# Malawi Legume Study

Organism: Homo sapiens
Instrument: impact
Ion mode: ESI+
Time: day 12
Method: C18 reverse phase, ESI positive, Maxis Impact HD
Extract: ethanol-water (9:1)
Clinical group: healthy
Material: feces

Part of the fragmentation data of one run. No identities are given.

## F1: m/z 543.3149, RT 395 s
82.0769 Th, 75
91.0401 Th, 73
103.0345 Th, 70
133.0421 Th, 65
191.1812 Th, 75
233.1687 Th, 83
237.9570 Th, 62
239.2174 Th, 83
350.8874 Th, 114
413.8090 Th, 94
442.2343 Th, 60
443.9065 Th, 78
466.8997 Th, 62
475.3440 Th, 75
497.3071 Th, 68
498.3468 Th, 65
513.8925 Th, 68
543.3182 Th, 999

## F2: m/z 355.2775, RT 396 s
95.0159 Th, 59
106.0843 Th, 89
113.0764 Th, 73
140.1541 Th, 70
215.1871 Th, 84
220.9297 Th, 70
241.1300 Th, 53
245.2196 Th, 67
247.9433 Th, 75
253.0806 Th, 59
253.1796 Th, 53
309.2622 Th, 59
321.1952 Th, 59
331.3053 Th, 89
332.2997 Th, 61
338.3361 Th, 73
339.3407 Th, 75
355.2824 Th, 999

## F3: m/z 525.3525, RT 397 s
89.0617 Th, 187
106.0496 Th, 100
133.0877 Th, 77
147.0674 Th, 82
194.0440 Th, 74
225.0082 Th, 77
228.2327 Th, 82
242.2865 Th, 74
339.2827 Th, 174
340.3022 Th, 82
341.3072 Th, 648
354.1450 Th, 95
356.8256 Th, 97
421.2669 Th, 77
482.2729 Th, 90
522.3558 Th, 125
522.8494 Th, 82
525.3518 Th, 999

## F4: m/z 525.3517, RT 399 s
89.0456 Th, 106
97.1038 Th, 100
151.1455 Th, 106
184.0741 Th, 398
185.9551 Th, 106
186.1235 Th, 216
234.0874 Th, 120
266.2619 Th, 136
270.9513 Th, 96
283.0982 Th, 103
341.3039 Th, 843
342.3151 Th, 103
354.3034 Th, 110
447.5394 Th, 146
508.2963 Th, 113
522.3533 Th, 129
523.3337 Th, 136
525.3556 Th, 999

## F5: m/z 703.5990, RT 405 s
166.0641 Th, 32
166.0826 Th, 40
184.0728 Th, 999
185.0761 Th, 32
267.9356 Th, 28
330.3309 Th, 44
357.0192 Th, 39
371.0510 Th, 38
377.2310 Th, 24
400.7189 Th, 33
476.2495 Th, 25
494.3045 Th, 31
563.5203 Th, 38
564.5493 Th, 48
589.2672 Th, 25
618.4132 Th, 26
644.0366 Th, 40
701.5220 Th, 26

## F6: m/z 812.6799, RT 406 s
124.9984 Th, 48
168.0734 Th, 30
184.0729 Th, 999
184.1701 Th, 25
185.0776 Th, 51
274.0862 Th, 28
292.1124 Th, 23
299.0215 Th, 22
303.0036 Th, 23
379.9769 Th, 21
595.0870 Th, 19
751.5225 Th, 32
757.5578 Th, 20
808.5782 Th, 23
809.9526 Th, 23
810.4949 Th, 19
810.5822 Th, 38
812.6764 Th, 69

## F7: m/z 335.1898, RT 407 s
149.0114 Th, 453
161.9855 Th, 312
164.9969 Th, 328
173.0138 Th, 437
174.9743 Th, 375
175.0769 Th, 343
183.0056 Th, 609
184.9839 Th, 312
198.9913 Th, 312
224.9092 Th, 312
225.0621 Th, 468
226.0757 Th, 281
229.8897 Th, 297
240.0278 Th, 312
298.9951 Th, 297
333.1014 Th, 297
333.1632 Th, 437
335.1887 Th, 999

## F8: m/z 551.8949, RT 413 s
93.0696 Th, 387
116.9159 Th, 428
130.9715 Th, 387
135.0063 Th, 999
137.1064 Th, 612
137.1327 Th, 408
142.9483 Th, 571
155.0126 Th, 489
164.1087 Th, 387
289.1362 Th, 449
306.9463 Th, 408
361.1137 Th, 591
369.3304 Th, 693
433.8681 Th, 530
444.2648 Th, 449
464.1923 Th, 408
519.6108 Th, 428
545.8861 Th, 612

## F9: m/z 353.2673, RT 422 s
75.0254 Th, 39
93.0343 Th, 38
184.0739 Th, 220
216.9252 Th, 36
218.9172 Th, 32
263.1135 Th, 32
264.2623 Th, 62
270.1581 Th, 34
278.1364 Th, 34
282.2753 Th, 38
313.3012 Th, 52
328.9919 Th, 51
331.3059 Th, 109
332.2947 Th, 60
338.3415 Th, 60
351.1194 Th, 34
351.2252 Th, 70
353.2678 Th, 999

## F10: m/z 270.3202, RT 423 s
99.1182 Th, 551
218.8946 Th, 723
253.0179 Th, 999
261.1808 Th, 861

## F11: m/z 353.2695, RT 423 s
125.0888 Th, 333
136.8593 Th, 299
146.0770 Th, 264
158.9652 Th, 264
184.0742 Th, 367
231.1358 Th, 310
261.2257 Th, 299
264.2633 Th, 941
283.1809 Th, 253
295.2810 Th, 264
309.1963 Th, 482
314.0431 Th, 344
331.3019 Th, 999
332.3112 Th, 471
335.3007 Th, 333
338.3421 Th, 735
343.2890 Th, 436
343.7839 Th, 264

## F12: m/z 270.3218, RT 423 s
81.0705 Th, 999
83.0846 Th, 641
147.1158 Th, 487
188.1499 Th, 461
254.2494 Th, 487

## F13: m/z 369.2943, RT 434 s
95.0857 Th, 456
114.1033 Th, 608
128.9524 Th, 500
138.0634 Th, 456
193.0328 Th, 369
220.9217 Th, 543
247.1689 Th, 478
280.9966 Th, 782
310.3052 Th, 456
333.3136 Th, 586
345.8033 Th, 435
348.1206 Th, 999
349.2142 Th, 369
359.9418 Th, 565
361.1338 Th, 456
361.8338 Th, 456
367.2097 Th, 435
367.2851 Th, 413

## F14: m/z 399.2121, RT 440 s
90.9719 Th, 69
109.0996 Th, 69
115.9602 Th, 75
180.1300 Th, 78
199.0786 Th, 81
204.9154 Th, 81
260.9250 Th, 87
279.1110 Th, 115
356.9796 Th, 115
358.0034 Th, 94
368.9774 Th, 81
377.0022 Th, 103
378.0049 Th, 87
379.0133 Th, 127
386.9966 Th, 81
389.2595 Th, 85
397.3055 Th, 78
399.2166 Th, 999

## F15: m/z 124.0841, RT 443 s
83.0590 Th, 34
97.0323 Th, 66
116.9738 Th, 57
124.0868 Th, 999

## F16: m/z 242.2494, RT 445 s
84.0796 Th, 203
97.1023 Th, 183
106.9539 Th, 74
165.1525 Th, 95
190.8802 Th, 95
199.8708 Th, 54
200.1351 Th, 68
224.2134 Th, 78
242.2506 Th, 999

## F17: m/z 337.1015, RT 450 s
182.9304 Th, 45
265.0970 Th, 31
294.1325 Th, 35
298.0234 Th, 31
319.2324 Th, 31
320.2546 Th, 31
335.2123 Th, 87
337.1042 Th, 999

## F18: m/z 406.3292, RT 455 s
98.9829 Th, 44
115.0368 Th, 48
132.9854 Th, 59
184.0747 Th, 142
190.0864 Th, 46
192.9513 Th, 89
207.1043 Th, 70
250.1766 Th, 41
264.2638 Th, 89
265.0798 Th, 37
294.3347 Th, 72
300.8715 Th, 48
339.2195 Th, 59
356.2877 Th, 72
360.3360 Th, 133
361.3297 Th, 144
362.9248 Th, 39
406.3300 Th, 999

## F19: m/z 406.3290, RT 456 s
85.1007 Th, 53
107.0850 Th, 55
136.9135 Th, 66
149.0596 Th, 43
184.0730 Th, 281
221.0508 Th, 62
262.2520 Th, 48
264.2758 Th, 53
270.9561 Th, 73
339.2257 Th, 43
360.3191 Th, 197
361.1669 Th, 48
361.3349 Th, 96
361.7485 Th, 43
377.3241 Th, 50
406.3297 Th, 999

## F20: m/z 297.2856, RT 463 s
84.0800 Th, 55
109.0989 Th, 88
115.0577 Th, 63
115.9710 Th, 93
122.1081 Th, 107
136.1234 Th, 71
145.0830 Th, 79
151.1458 Th, 57
209.0924 Th, 49
211.1271 Th, 52
215.1100 Th, 71
231.1376 Th, 66
233.8912 Th, 49
256.2641 Th, 999
257.2656 Th, 208
295.1559 Th, 49
295.2636 Th, 44

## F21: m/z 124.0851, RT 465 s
84.0553 Th, 33
107.0633 Th, 27
115.9351 Th, 31
124.0855 Th, 999

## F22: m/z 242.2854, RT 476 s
85.0993 Th, 64
111.0783 Th, 67
116.9694 Th, 118
184.8868 Th, 118
223.1663 Th, 44
231.9014 Th, 44
242.2819 Th, 999

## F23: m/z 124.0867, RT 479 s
123.0913 Th, 138
124.0880 Th, 999
124.1670 Th, 19

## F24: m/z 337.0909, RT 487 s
169.0450 Th, 98
200.9523 Th, 84
220.8799 Th, 75
227.0847 Th, 98
247.2391 Th, 103
277.8754 Th, 150
296.8076 Th, 84
298.3090 Th, 999
299.3128 Th, 324
319.3305 Th, 84
335.1772 Th, 84

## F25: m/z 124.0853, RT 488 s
83.0640 Th, 54
84.0443 Th, 32
108.0550 Th, 21
115.9634 Th, 51
116.9733 Th, 16
124.0866 Th, 999

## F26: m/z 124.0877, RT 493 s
113.9672 Th, 19
124.0873 Th, 999

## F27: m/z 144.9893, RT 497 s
87.0312 Th, 83
117.9772 Th, 86
118.9707 Th, 83
121.9453 Th, 245
121.9650 Th, 999
127.0362 Th, 49

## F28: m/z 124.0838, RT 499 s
123.0711 Th, 8
123.0933 Th, 111
123.9496 Th, 12
124.0381 Th, 23
124.0869 Th, 999

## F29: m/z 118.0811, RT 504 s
76.9318 Th, 999
85.9452 Th, 239
94.9439 Th, 333
103.0596 Th, 187
105.9395 Th, 333

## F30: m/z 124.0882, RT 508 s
83.0620 Th, 29
84.0459 Th, 33
84.0631 Th, 14
107.0615 Th, 18
115.9708 Th, 21
116.9694 Th, 25
124.0872 Th, 999

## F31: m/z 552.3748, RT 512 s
110.9433 Th, 31
115.0775 Th, 33
190.8969 Th, 48
282.2785 Th, 86
298.3039 Th, 48
298.3535 Th, 68
323.2636 Th, 42
327.1884 Th, 41
342.3105 Th, 31
385.7471 Th, 34
514.3254 Th, 35
532.8506 Th, 40
550.4175 Th, 34
550.5313 Th, 41
550.5705 Th, 41
550.6309 Th, 999
550.6978 Th, 65
552.3722 Th, 43

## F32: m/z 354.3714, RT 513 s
184.8884 Th, 64
185.0340 Th, 47
185.0764 Th, 64
191.1436 Th, 52
218.9169 Th, 57
235.9641 Th, 40
250.9671 Th, 47
284.2948 Th, 102
284.8134 Th, 112
285.8152 Th, 52
286.9799 Th, 55
302.7890 Th, 42
302.8132 Th, 50
329.6934 Th, 57
333.8207 Th, 52
339.0194 Th, 64
352.3620 Th, 52
354.3686 Th, 999

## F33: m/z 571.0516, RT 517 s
87.9821 Th, 99
184.8837 Th, 114
203.0921 Th, 63
203.1386 Th, 65
270.2824 Th, 63
305.7845 Th, 110
336.8411 Th, 81
346.7897 Th, 74
349.2497 Th, 69
435.7613 Th, 72
441.8348 Th, 65
446.8038 Th, 74
482.7629 Th, 83
500.1799 Th, 67
562.4552 Th, 96
568.5717 Th, 282
569.1926 Th, 63
571.0549 Th, 999

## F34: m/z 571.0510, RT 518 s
94.0733 Th, 83
117.0907 Th, 131
224.1699 Th, 99
266.2774 Th, 88
270.2766 Th, 83
300.2870 Th, 152
311.2968 Th, 77
336.9015 Th, 77
342.7723 Th, 139
346.7925 Th, 75
352.8017 Th, 96
453.4279 Th, 85
467.3258 Th, 72
548.5817 Th, 80
555.4010 Th, 83
568.5680 Th, 200
569.4351 Th, 158
571.0533 Th, 999

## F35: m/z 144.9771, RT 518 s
99.0549 Th, 26
121.9283 Th, 27
121.9661 Th, 999
122.9710 Th, 46
123.9659 Th, 29
131.9597 Th, 134
133.9718 Th, 18

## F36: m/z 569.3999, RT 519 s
121.1023 Th, 390
182.8907 Th, 414
184.8876 Th, 451
234.9814 Th, 366
248.1684 Th, 390
282.2857 Th, 451
284.2930 Th, 329
298.3011 Th, 378
300.2861 Th, 999
321.9186 Th, 378
337.1051 Th, 390
340.0902 Th, 426
389.2625 Th, 353
398.9694 Th, 378
400.1296 Th, 341
449.6645 Th, 378
566.5588 Th, 597
569.4076 Th, 341

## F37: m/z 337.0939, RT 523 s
96.1143 Th, 999
169.0338 Th, 860
222.8568 Th, 527
272.8823 Th, 805
292.0928 Th, 472
335.1297 Th, 555

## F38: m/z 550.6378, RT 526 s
82.9456 Th, 28
87.9646 Th, 36
101.0836 Th, 26
128.9569 Th, 30
132.1691 Th, 36
159.0983 Th, 26
167.0697 Th, 30
184.8857 Th, 28
206.9414 Th, 47
236.1626 Th, 28
268.0699 Th, 37
281.2947 Th, 42
296.3303 Th, 52
298.3447 Th, 119
384.7431 Th, 50
427.7276 Th, 41
466.6750 Th, 30
550.6312 Th, 999

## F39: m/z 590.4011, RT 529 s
80.9463 Th, 25
81.0318 Th, 44
184.8912 Th, 62
186.1210 Th, 41
190.9026 Th, 26
215.1465 Th, 56
244.1643 Th, 25
273.9417 Th, 35
284.8077 Th, 25
342.7808 Th, 29
352.8041 Th, 29
372.2522 Th, 33
576.5667 Th, 27
587.3905 Th, 33
587.4921 Th, 89
587.5485 Th, 999
588.5534 Th, 359
590.3992 Th, 674

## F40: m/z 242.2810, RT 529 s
85.0985 Th, 95
90.9764 Th, 58
99.1188 Th, 63
114.9840 Th, 53
184.8704 Th, 85
184.8887 Th, 111
185.8886 Th, 58
220.8784 Th, 45
242.2842 Th, 999

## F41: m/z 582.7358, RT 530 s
80.9482 Th, 999
81.0296 Th, 382
99.0840 Th, 292
159.1353 Th, 393
175.1277 Th, 505
186.1318 Th, 359
215.1432 Th, 326
228.8231 Th, 370
243.1580 Th, 281
244.1703 Th, 281
255.1517 Th, 303
273.1847 Th, 269
369.7818 Th, 281
427.1741 Th, 269
438.2897 Th, 303
534.8372 Th, 326
535.5214 Th, 471
579.6681 Th, 696

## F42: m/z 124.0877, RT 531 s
84.0573 Th, 14
115.9641 Th, 7
116.9695 Th, 11
124.0865 Th, 999

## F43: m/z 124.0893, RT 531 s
76.9631 Th, 13
83.0606 Th, 28
84.0428 Th, 7
107.0592 Th, 11
116.9725 Th, 11
122.0656 Th, 11
124.0869 Th, 999

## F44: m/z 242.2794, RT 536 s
85.1061 Th, 54
106.0638 Th, 46
184.8909 Th, 136
185.1031 Th, 48
204.0956 Th, 42
242.2833 Th, 999

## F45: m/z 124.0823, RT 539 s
83.0616 Th, 999
115.9664 Th, 690

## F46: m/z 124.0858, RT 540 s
83.0581 Th, 10
84.0412 Th, 8
101.9511 Th, 6
115.9658 Th, 8
124.0868 Th, 999

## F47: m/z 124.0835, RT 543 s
83.0652 Th, 12
107.0642 Th, 14
115.9751 Th, 14
116.9706 Th, 10
124.0869 Th, 999

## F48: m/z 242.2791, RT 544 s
84.0865 Th, 892
85.0830 Th, 607
138.0607 Th, 892
169.1535 Th, 999
184.8889 Th, 999
202.9962 Th, 642
231.8997 Th, 963
240.0577 Th, 749

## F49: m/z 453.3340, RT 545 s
156.1305 Th, 54
158.9617 Th, 67
187.0367 Th, 547
188.0328 Th, 102
188.0506 Th, 64
216.9203 Th, 99
251.9267 Th, 42
284.8156 Th, 306
285.8285 Th, 42
286.9716 Th, 42
293.9257 Th, 42
308.2546 Th, 48
396.9702 Th, 58
406.7988 Th, 60
416.9619 Th, 43
436.4127 Th, 48
451.2502 Th, 46
453.3322 Th, 999

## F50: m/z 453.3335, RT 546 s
80.9481 Th, 99
90.9756 Th, 103
147.0042 Th, 64
158.9597 Th, 68
184.8869 Th, 86
187.0341 Th, 573
188.0363 Th, 83
190.9053 Th, 64
216.9205 Th, 193
218.9218 Th, 110
226.9522 Th, 90
284.8127 Th, 99
284.9655 Th, 70
302.8182 Th, 110
389.1420 Th, 70
393.1351 Th, 70
437.4406 Th, 103
453.3322 Th, 999

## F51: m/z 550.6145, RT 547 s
140.0643 Th, 558
158.9660 Th, 397
190.8906 Th, 382
216.9191 Th, 896
243.8327 Th, 456
262.2642 Th, 485
282.2803 Th, 514
291.9087 Th, 470
296.3300 Th, 999
300.8861 Th, 558
384.9058 Th, 382
427.1983 Th, 426
462.7623 Th, 426
530.3473 Th, 397
534.4846 Th, 779
535.4968 Th, 573
548.6035 Th, 500
548.6456 Th, 382

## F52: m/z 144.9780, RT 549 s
119.9740 Th, 20
121.9653 Th, 999
122.9674 Th, 27
123.9643 Th, 72
123.9967 Th, 20
131.9412 Th, 29
131.9619 Th, 130
132.9650 Th, 15
144.9813 Th, 316

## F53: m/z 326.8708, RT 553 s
82.9485 Th, 86
90.9770 Th, 999
108.9906 Th, 54
124.0910 Th, 56
137.0470 Th, 60
158.9635 Th, 446
184.8898 Th, 99
190.8981 Th, 49
190.9581 Th, 56
194.8650 Th, 56
200.0446 Th, 45
202.8642 Th, 47
263.8951 Th, 77
268.1191 Th, 64
281.9046 Th, 86
285.1928 Th, 62
285.9217 Th, 58
325.3009 Th, 49

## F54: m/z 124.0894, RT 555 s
83.0634 Th, 9
96.0777 Th, 7
107.0590 Th, 10
116.9263 Th, 7
124.0869 Th, 999

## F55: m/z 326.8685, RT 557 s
80.9480 Th, 69
90.9776 Th, 999
109.1442 Th, 82
115.9651 Th, 55
116.9717 Th, 71
147.0493 Th, 71
158.9395 Th, 105
158.9660 Th, 524
184.8783 Th, 71
190.9080 Th, 58
191.0074 Th, 66
222.8618 Th, 58
251.9025 Th, 63
253.9028 Th, 58
256.9412 Th, 87
261.8933 Th, 174
279.9105 Th, 227
281.8991 Th, 66

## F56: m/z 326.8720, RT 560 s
90.9351 Th, 89
90.9766 Th, 999
99.9859 Th, 79
108.9858 Th, 68
124.8440 Th, 87
135.0027 Th, 66
158.9634 Th, 718
159.9705 Th, 150
175.0138 Th, 129
184.8938 Th, 79
187.8726 Th, 63
191.0397 Th, 66
192.9024 Th, 68
236.8963 Th, 53
258.9310 Th, 50
262.9019 Th, 63
281.8896 Th, 82
325.2035 Th, 53

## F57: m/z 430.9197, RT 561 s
80.9388 Th, 53
90.9763 Th, 150
132.9876 Th, 51
141.1273 Th, 55
158.9623 Th, 367
226.9504 Th, 999
229.0802 Th, 59
233.2290 Th, 55
243.0534 Th, 55
254.8884 Th, 53
264.1516 Th, 61
345.2952 Th, 79
366.6521 Th, 62
428.2503 Th, 74
429.2567 Th, 61
429.2876 Th, 132
429.3143 Th, 138
429.3730 Th, 64

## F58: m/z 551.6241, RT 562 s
90.9783 Th, 50
149.1295 Th, 59
158.9647 Th, 101
168.0431 Th, 50
169.0013 Th, 52
184.9788 Th, 72
186.1420 Th, 50
216.9200 Th, 142
298.3463 Th, 280
299.3468 Th, 83
396.9307 Th, 79
413.0004 Th, 59
430.3514 Th, 63
477.2378 Th, 52
503.1111 Th, 61
504.5826 Th, 55
549.3325 Th, 61
551.6314 Th, 999

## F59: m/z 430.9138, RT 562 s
90.9757 Th, 93
111.1178 Th, 35
118.9740 Th, 44
158.9623 Th, 150
165.0769 Th, 38
184.8894 Th, 38
191.9007 Th, 37
216.9246 Th, 66
226.9507 Th, 999
233.0227 Th, 43
293.9915 Th, 58
318.8684 Th, 44
319.0560 Th, 41
320.8631 Th, 40
362.8358 Th, 41
369.2147 Th, 35
429.2856 Th, 130
429.3177 Th, 202

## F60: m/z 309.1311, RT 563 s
80.9494 Th, 77
90.9775 Th, 160
140.9072 Th, 153
149.0234 Th, 73
179.0768 Th, 60
184.8883 Th, 117
185.8929 Th, 63
220.2718 Th, 53
242.9818 Th, 67
243.9482 Th, 53
258.9693 Th, 57
268.9810 Th, 67
270.2716 Th, 63
309.1301 Th, 999

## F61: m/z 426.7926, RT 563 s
84.0967 Th, 83
90.9768 Th, 999
139.1247 Th, 92
142.0901 Th, 92
158.0848 Th, 110
158.9635 Th, 122
165.0960 Th, 86
170.1249 Th, 77
192.9001 Th, 80
203.0485 Th, 89
208.9129 Th, 202
226.9467 Th, 140
234.0135 Th, 101
270.8812 Th, 77
357.1826 Th, 83
359.0643 Th, 95
359.1900 Th, 74
425.2857 Th, 107

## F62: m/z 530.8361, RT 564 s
90.9758 Th, 92
107.9714 Th, 71
132.9874 Th, 80
158.9632 Th, 416
168.0464 Th, 87
190.9039 Th, 168
193.0807 Th, 71
226.9514 Th, 999
228.9458 Th, 80
326.9410 Th, 83
352.8045 Th, 71
354.8996 Th, 102
381.8264 Th, 71
414.7741 Th, 80
442.8268 Th, 71
462.9899 Th, 94
496.2763 Th, 71
527.7285 Th, 92

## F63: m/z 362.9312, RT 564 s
90.9769 Th, 999
105.0336 Th, 68
135.0078 Th, 110
158.9619 Th, 400
173.9825 Th, 113
182.8881 Th, 72
197.0786 Th, 75
223.1032 Th, 79
226.9505 Th, 972
227.9541 Th, 75
236.9098 Th, 82
295.0785 Th, 65
303.1929 Th, 89
348.3568 Th, 86
360.8931 Th, 103
361.1441 Th, 226
361.3614 Th, 86
361.4157 Th, 92

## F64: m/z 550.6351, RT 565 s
80.9465 Th, 26
82.9439 Th, 15
85.0992 Th, 16
103.0115 Th, 14
115.0778 Th, 16
158.9625 Th, 16
216.9229 Th, 55
226.9504 Th, 18
275.3121 Th, 13
298.3430 Th, 86
378.8720 Th, 14
484.9713 Th, 14
505.5129 Th, 18
536.5248 Th, 15
537.8770 Th, 16
543.8915 Th, 15
547.4188 Th, 16
550.6275 Th, 999

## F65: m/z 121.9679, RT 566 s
121.0762 Th, 67
121.9658 Th, 999
122.0671 Th, 190

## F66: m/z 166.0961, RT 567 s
84.0466 Th, 48
95.0707 Th, 45
124.0870 Th, 606
125.0857 Th, 47
148.0897 Th, 45
166.0986 Th, 999

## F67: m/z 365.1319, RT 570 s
79.0595 Th, 70
90.9789 Th, 85
137.0524 Th, 50
147.1212 Th, 99
182.0219 Th, 70
182.0883 Th, 57
195.0999 Th, 44
209.0783 Th, 57
215.1836 Th, 44
224.0633 Th, 90
226.9530 Th, 120
233.0530 Th, 48
239.0204 Th, 42
279.1464 Th, 42
363.1568 Th, 81
365.1368 Th, 999

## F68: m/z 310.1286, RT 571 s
140.8935 Th, 324
156.1765 Th, 281
158.9680 Th, 324
175.9574 Th, 464
184.1699 Th, 324
190.0941 Th, 436
253.1215 Th, 281
254.0676 Th, 281
308.1804 Th, 281
310.1308 Th, 999

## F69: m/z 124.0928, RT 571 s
82.0464 Th, 393
83.0620 Th, 999

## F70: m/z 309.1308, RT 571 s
80.9477 Th, 54
90.9816 Th, 100
91.9796 Th, 43
93.0364 Th, 52
138.9079 Th, 52
140.0681 Th, 65
148.9849 Th, 60
169.0341 Th, 52
175.0314 Th, 73
184.8891 Th, 136
240.9028 Th, 46
242.8409 Th, 49
249.1092 Th, 57
260.8599 Th, 43
307.1556 Th, 49
307.1931 Th, 43
309.1280 Th, 999

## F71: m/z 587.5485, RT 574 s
159.9723 Th, 55
184.8929 Th, 79
190.9066 Th, 71
195.9695 Th, 63
216.9213 Th, 216
218.9247 Th, 99
226.9518 Th, 212
242.2802 Th, 47
314.0098 Th, 53
352.9008 Th, 49
353.9057 Th, 47
357.1620 Th, 77
420.9009 Th, 123
583.9092 Th, 67
584.3737 Th, 73
585.4029 Th, 47
585.5449 Th, 53
587.5487 Th, 999

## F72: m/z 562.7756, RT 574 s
90.9769 Th, 222
158.9635 Th, 500
184.8785 Th, 93
185.8856 Th, 84
203.9405 Th, 103
226.9521 Th, 999
227.9504 Th, 90
282.2812 Th, 264
310.3123 Th, 106
396.9706 Th, 106
406.8721 Th, 97
415.1643 Th, 129
427.1408 Th, 93
503.0154 Th, 100
559.3740 Th, 264
559.5178 Th, 628
560.4359 Th, 151
560.5068 Th, 184

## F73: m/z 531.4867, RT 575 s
90.9629 Th, 28
90.9775 Th, 96
132.9825 Th, 29
134.9984 Th, 24
158.9642 Th, 87
158.9949 Th, 23
185.1310 Th, 21
190.8886 Th, 27
223.1497 Th, 22
226.9049 Th, 21
226.9507 Th, 524
362.9111 Th, 33
363.9290 Th, 23
436.9968 Th, 26
495.7762 Th, 28
529.3304 Th, 25
529.9029 Th, 31
531.4855 Th, 999

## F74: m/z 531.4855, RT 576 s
90.9769 Th, 75
158.9628 Th, 105
191.9072 Th, 17
200.9333 Th, 17
226.9169 Th, 33
226.9510 Th, 379
227.9513 Th, 21
251.1667 Th, 22
284.8100 Th, 17
294.9276 Th, 17
302.9848 Th, 19
362.9305 Th, 54
400.9427 Th, 23
484.7666 Th, 17
489.0216 Th, 21
492.0327 Th, 17
529.3282 Th, 18
531.4874 Th, 999
